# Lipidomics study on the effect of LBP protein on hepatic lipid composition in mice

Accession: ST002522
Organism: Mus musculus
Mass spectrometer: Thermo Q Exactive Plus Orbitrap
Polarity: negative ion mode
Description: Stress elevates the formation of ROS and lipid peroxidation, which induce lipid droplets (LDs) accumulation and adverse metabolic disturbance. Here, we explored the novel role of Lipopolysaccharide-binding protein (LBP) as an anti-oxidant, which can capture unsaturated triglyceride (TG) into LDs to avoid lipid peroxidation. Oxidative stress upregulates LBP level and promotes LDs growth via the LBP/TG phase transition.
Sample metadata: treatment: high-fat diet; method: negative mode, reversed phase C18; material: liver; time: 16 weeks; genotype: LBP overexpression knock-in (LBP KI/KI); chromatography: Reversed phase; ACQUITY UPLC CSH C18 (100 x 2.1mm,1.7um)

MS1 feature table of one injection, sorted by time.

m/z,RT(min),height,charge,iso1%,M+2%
724.803,10.92,4.1e4,-,-,-
672.856,10.92,3.9e4,-,-,-
598.850,10.94,1.5e5,-,-,-
718.852,10.94,6.1e4,-,-,-
588.688,10.94,5.3e4,-,-,-
912.532,10.94,5.0e4,-,-,-
314.930,10.94,5.0e4,-,-,-
776.554,10.97,3.2e5,1,57,-
840.609,10.97,2.0e5,1,57,-
848.538,10.97,9.2e4,-,-,-
865.576,10.97,8.4e4,1,88,-
578.866,10.97,7.9e4,-,-,-
660.820,10.97,7.0e4,-,-,-
816.608,10.97,6.8e4,-,-,-
640.837,10.97,6.1e4,-,-,-
420.904,10.97,6.0e4,-,-,-
462.875,10.99,2.5e5,-,-,-
752.556,10.99,2.3e5,1,46,-
588.895,10.99,2.1e5,-,-,-
530.862,10.99,2.0e5,-,-,-
582.877,10.99,1.9e5,-,-,-
322.902,10.99,1.4e5,-,-,-
304.912,10.99,1.3e5,-,-,-
650.865,10.99,1.2e5,-,-,-
656.882,10.99,1.1e5,-,-,-
440.886,10.99,1.1e5,-,-,-
844.543,10.99,9.0e4,-,-,-
592.833,10.99,8.2e4,-,-,-
576.860,10.99,8.0e4,-,-,-
458.877,10.99,7.7e4,-,-,-
556.878,10.99,7.3e4,-,-,-
604.868,10.99,6.7e4,-,-,-
316.885,10.99,6.6e4,-,-,-
488.891,10.99,6.1e4,-,-,-
384.872,10.99,5.9e4,-,-,-
724.868,10.99,5.5e4,-,-,-
634.821,10.99,5.3e4,-,-,-
498.846,10.99,5.2e4,-,-,-
644.847,10.99,5.2e4,-,-,-
356.919,10.99,5.2e4,-,-,-
244.886,10.99,4.8e4,-,-,-
536.819,10.99,4.4e4,-,-,-
424.909,10.99,4.0e4,-,-,-
470.869,10.99,4.0e4,-,-,-
472.914,10.99,3.9e4,-,-,-
365.883,10.99,3.9e4,-,-,-
996.513,11.01,2.0e5,1,37,-
226.964,11.01,1.6e5,-,-,-
912.590,11.01,1.4e5,1,56,-
456.858,11.01,1.2e5,-,-,-
524.845,11.01,1.1e5,-,-,-
990.494,11.01,7.5e4,-,-,-
267.142,11.01,7.1e4,-,-,-
980.577,11.01,6.7e4,-,-,-
289.883,11.01,6.4e4,-,-,-
317.949,11.01,5.8e4,-,-,-
692.852,11.01,5.2e4,-,-,-
410.862,11.01,5.2e4,-,-,-
594.850,11.01,5.1e4,-,-,-
940.628,11.01,5.1e4,-,-,-
507.873,11.01,5.0e4,-,-,-
986.634,11.01,4.9e4,-,-,-
746.484,11.01,4.8e4,-,-,-
468.832,11.01,4.4e4,-,-,-
330.919,11.01,4.3e4,-,-,-
778.568,11.04,1.2e5,1,52,-
472.831,11.04,6.6e4,-,-,-
540.818,11.04,5.6e4,-,-,-
443.828,11.04,5.1e4,-,-,-
400.845,11.04,4.7e4,-,-,-
368.906,11.04,4.1e4,-,-,-
906.618,11.06,2.9e5,1,54,-
972.513,11.06,2.4e5,1,65,16
950.606,11.06,2.4e5,1,67,-
826.509,11.06,1.4e5,1,41,-
320.884,11.06,1.3e5,-,-,-
898.509,11.06,1.2e5,-,-,-
1040.500,11.06,1.1e5,-,-,-
1018.594,11.06,1.0e5,-,-,-
1108.486,11.06,8.7e4,-,-,-
974.607,11.06,6.0e4,-,-,-
962.481,11.06,5.9e4,-,-,-
982.468,11.06,5.8e4,-,-,-
232.913,11.06,5.0e4,-,-,-
380.712,11.08,5.1e4,-,-,-
656.814,11.08,4.9e4,-,-,-
262.767,11.08,4.3e4,-,-,-
249.806,11.08,4.0e4,-,-,-
924.590,11.10,2.3e5,1,63,-
858.609,11.10,1.3e5,-,-,-
730.535,11.10,1.1e5,-,-,-
1060.566,11.10,6.2e4,-,-,-
702.808,11.10,4.1e4,-,-,-
954.501,11.13,2.7e5,1,40,-
262.878,11.13,9.0e4,-,-,-
1456.881,11.13,8.8e4,1,73,-
588.688,11.13,5.5e4,-,-,-
708.825,11.13,4.4e4,-,-,-
848.540,11.15,1.8e5,-,-,-
1022.488,11.15,1.2e5,-,-,-
